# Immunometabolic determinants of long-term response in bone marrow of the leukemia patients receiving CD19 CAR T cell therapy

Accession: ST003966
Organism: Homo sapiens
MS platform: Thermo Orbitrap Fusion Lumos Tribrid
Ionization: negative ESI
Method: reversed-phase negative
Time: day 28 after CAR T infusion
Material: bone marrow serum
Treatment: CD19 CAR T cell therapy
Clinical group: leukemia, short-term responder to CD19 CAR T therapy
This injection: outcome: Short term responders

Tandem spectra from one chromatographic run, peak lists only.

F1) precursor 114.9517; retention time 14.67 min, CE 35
mz;Abundance
44.9978;0.127
47.0020;0.180
61.0785;0.054
68.9953;0.224
96.9406;0.098
97.9308;1.000
114.9510;0.950

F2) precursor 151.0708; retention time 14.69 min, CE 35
mz;Abundance
42.9712;0.038
44.0232;0.047
44.9977;0.137
51.9491;0.037
56.9171;0.039
86.0509;0.409
88.0665;1.000
106.0770;0.768
116.0279;0.034
151.0704;0.131

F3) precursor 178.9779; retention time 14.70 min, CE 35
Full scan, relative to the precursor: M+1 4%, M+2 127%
mz;Abundance
44.9977;1.000
47.0078;0.229
90.9243;0.018
90.9976;0.410
94.9925;0.032
134.9872;0.256
160.1456;0.015
178.9769;0.025

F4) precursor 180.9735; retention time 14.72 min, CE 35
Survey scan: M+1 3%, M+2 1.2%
mz;Abundance
44.9977;1.000
46.9880;0.021
49.0035;0.511
68.9955;0.037
75.9856;0.016
90.8803;0.015
90.9039;0.083
92.9195;0.417
92.9933;0.837
96.9883;0.014
112.9850;0.063
136.9093;0.033
136.9283;0.015
136.9829;0.356
160.8300;0.015
180.9730;0.021

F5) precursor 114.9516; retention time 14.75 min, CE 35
mz;Abundance
41.9982;0.085
44.9977;0.180
47.0020;0.205
53.9921;0.054
57.0605;0.057
64.9590;0.058
68.9953;0.199
96.9404;0.123
97.9308;1.000
114.9510;0.981

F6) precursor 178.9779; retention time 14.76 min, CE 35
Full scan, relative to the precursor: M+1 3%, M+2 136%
mz;Abundance
44.9977;1.000
47.0078;0.227
52.9986;0.018
62.0527;0.016
68.8814;0.015
76.9821;0.023
84.9349;0.015
89.9618;0.015
90.9243;0.029
90.9976;0.433
94.9927;0.035
129.0550;0.016
130.0529;0.019
134.9873;0.265
157.8044;0.016
163.1305;0.016

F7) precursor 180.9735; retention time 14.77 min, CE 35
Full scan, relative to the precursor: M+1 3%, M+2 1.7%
mz;Abundance
41.0535;0.015
44.9978;1.000
46.9879;0.015
49.0035;0.442
63.9959;0.017
65.0280;0.016
68.9954;0.036
75.9764;0.015
84.0309;0.016
90.9038;0.063
92.9195;0.344
92.9933;0.717
96.9884;0.016
112.9852;0.035
136.9093;0.034
136.9830;0.293
148.8752;0.016
180.9730;0.027

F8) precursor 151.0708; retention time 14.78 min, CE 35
mz;Abundance
42.9055;0.035
44.9978;0.092
48.0402;0.039
60.9834;0.034
86.0508;0.394
88.0665;1.000
102.1031;0.039
106.0770;0.817
106.9925;0.067
132.9546;0.045
151.0701;0.104

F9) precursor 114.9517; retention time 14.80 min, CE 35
mz;Abundance
41.9981;0.125
44.9978;0.136
47.0019;0.165
61.9473;0.048
68.9953;0.171
76.9967;0.051
84.0279;0.052
97.9308;0.768
114.9510;1.000

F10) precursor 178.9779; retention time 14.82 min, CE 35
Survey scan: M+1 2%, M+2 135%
mz;Abundance
44.9977;1.000
47.0078;0.238
51.0646;0.017
52.9513;0.016
80.0668;0.018
82.9408;0.017
90.9242;0.029
90.9976;0.462
94.9925;0.038
123.0468;0.017
134.9872;0.226
167.0632;0.017

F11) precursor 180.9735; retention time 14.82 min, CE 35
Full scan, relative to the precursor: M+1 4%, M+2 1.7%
mz;Abundance
44.9977;1.000
49.0035;0.487
63.9499;0.014
68.9954;0.038
84.8979;0.014
86.9068;0.014
90.9037;0.082
92.9194;0.401
92.9932;0.783
96.9882;0.028
108.9903;0.016
112.9852;0.041
117.0257;0.015
136.9095;0.030
136.9828;0.318
145.8944;0.015
159.9261;0.017
162.8417;0.019

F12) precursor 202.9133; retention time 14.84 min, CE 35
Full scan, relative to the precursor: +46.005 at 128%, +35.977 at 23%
mz;Abundance
44.9978;0.242
45.2314;0.143
75.0047;0.404
149.5727;0.150
149.5805;0.168
149.5904;0.154
149.5990;0.288
149.6071;0.572
149.6166;1.000
149.6264;0.840
149.6357;0.496
149.6444;0.262
149.6530;0.145
149.6618;0.225
149.6787;0.168
149.6866;0.165
149.7205;0.148
178.2930;0.171

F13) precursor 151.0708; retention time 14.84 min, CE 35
mz;Abundance
44.9978;0.093
56.0186;0.037
58.0239;0.031
86.0508;0.393
88.0665;1.000
101.0120;0.037
106.0770;0.645
106.9925;0.046
109.9096;0.037
129.0926;0.031
151.0703;0.083

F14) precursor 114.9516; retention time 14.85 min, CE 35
mz;Abundance
41.9981;0.072
42.0679;0.048
44.9977;0.168
47.0020;0.101
49.0154;0.052
68.9953;0.236
74.0729;0.054
97.9307;0.745
114.9510;1.000

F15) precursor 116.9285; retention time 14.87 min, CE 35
mz;Abundance
71.0499;0.012
73.0290;0.052
99.9252;1.000
116.9279;0.551

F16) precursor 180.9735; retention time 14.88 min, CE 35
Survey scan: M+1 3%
mz;Abundance
44.9977;1.000
49.0035;0.443
68.9954;0.037
90.9038;0.085
92.9194;0.397
92.9932;0.760
106.8569;0.016
112.9851;0.043
136.8858;0.020
136.9090;0.031
136.9829;0.378
168.1648;0.017

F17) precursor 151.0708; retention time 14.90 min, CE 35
mz;Abundance
44.9978;0.083
68.9824;0.031
80.0202;0.027
86.0508;0.376
88.0665;1.000
98.9805;0.037
106.0770;0.570
151.0701;0.116

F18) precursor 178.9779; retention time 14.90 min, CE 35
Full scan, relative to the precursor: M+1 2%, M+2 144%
mz;Abundance
44.9977;1.000
47.0078;0.212
60.0269;0.017
60.9872;0.022
90.9243;0.030
90.9976;0.479
94.9925;0.052
104.9169;0.017
106.8900;0.016
133.1051;0.021
134.9873;0.229
178.9778;0.024

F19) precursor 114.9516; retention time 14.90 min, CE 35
mz;Abundance
41.9981;0.082
44.9977;0.159
47.0020;0.208
49.9747;0.046
57.8947;0.051
63.0757;0.045
68.9953;0.203
97.9307;0.595
114.9510;1.000

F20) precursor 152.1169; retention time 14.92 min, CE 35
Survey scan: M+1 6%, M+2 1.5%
mz;Abundance
51.6110;0.151
51.9639;0.123
61.9899;0.132
68.5758;0.132
144.6670;0.152
149.3786;0.132
149.5900;0.163
149.6174;1.000
149.6651;0.155

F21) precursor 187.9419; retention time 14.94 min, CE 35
mz;Abundance
43.0216;0.942
44.9976;0.975
57.0269;0.861
115.9207;0.963
156.8562;0.818
162.1631;1.000

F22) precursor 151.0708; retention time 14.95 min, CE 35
mz;Abundance
41.9539;0.082
44.0704;0.080
64.9593;0.078
70.0234;0.078
86.0508;0.295
88.0665;1.000
95.0273;0.091
105.0393;0.097
106.0769;0.625
144.1503;0.092
151.0703;0.127

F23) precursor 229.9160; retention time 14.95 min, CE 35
mz;Abundance
50.7284;0.609
56.1927;0.507
56.9727;0.529
60.5973;0.534
83.5824;0.546
89.8365;0.573
126.2677;0.511
144.8439;0.772
158.4522;0.576
176.7797;0.542
178.2980;1.000

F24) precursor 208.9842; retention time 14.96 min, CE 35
mz;Abundance
44.9978;0.439
69.0637;0.364
92.9954;1.000
142.9916;0.458
157.9799;0.446
202.1191;0.387

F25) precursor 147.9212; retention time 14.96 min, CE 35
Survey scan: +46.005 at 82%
mz;Abundance
41.6774;0.790
43.3060;0.841
50.7284;1.000
53.5687;0.771
98.1673;0.878
129.2587;0.927

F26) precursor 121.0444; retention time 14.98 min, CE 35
mz;Abundance
75.0082;0.438
77.0540;1.000
92.0262;0.297

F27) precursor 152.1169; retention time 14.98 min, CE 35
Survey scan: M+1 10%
mz;Abundance
45.3923;0.464
50.7285;1.000
51.1739;0.466
52.8944;0.526
63.2411;0.476
64.8754;0.467
67.6608;0.436
80.4221;0.505
87.8181;0.458
88.0597;0.468
101.1025;0.509
105.6411;0.453
147.4915;0.499

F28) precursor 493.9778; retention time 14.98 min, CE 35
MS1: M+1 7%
mz;Abundance
65.0673;0.451
119.0984;0.425
119.1510;0.488
131.0151;0.441
133.1494;0.417
169.9476;0.415
181.7831;0.527
261.9848;0.562
292.9813;1.000
448.7906;0.554
454.9254;0.491
485.4159;0.435

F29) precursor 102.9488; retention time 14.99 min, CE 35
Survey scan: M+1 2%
mz;Abundance
44.9977;1.000
53.9034;0.292
54.9029;0.281
57.0342;0.573
59.0134;0.931
59.0531;0.356
78.0401;0.270
80.8817;0.323

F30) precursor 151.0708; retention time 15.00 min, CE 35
mz;Abundance
41.9750;0.225
53.0551;0.234
86.0510;0.372
88.0665;1.000
106.0770;0.997
111.1138;0.225

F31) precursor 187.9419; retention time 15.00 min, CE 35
mz;Abundance
44.9977;0.637
48.1286;0.319
50.7284;0.470
85.8728;0.338
114.4903;0.370
121.4437;0.454
134.2562;0.368
156.6310;0.371
170.0207;0.379
170.3694;0.340
178.2911;0.674
178.3005;1.000

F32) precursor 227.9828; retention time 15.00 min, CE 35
mz;Abundance
48.0686;0.411
64.9349;0.432
75.0204;0.439
81.9157;0.408
83.9305;1.000
85.8809;0.425
150.1532;0.422
159.0977;0.477
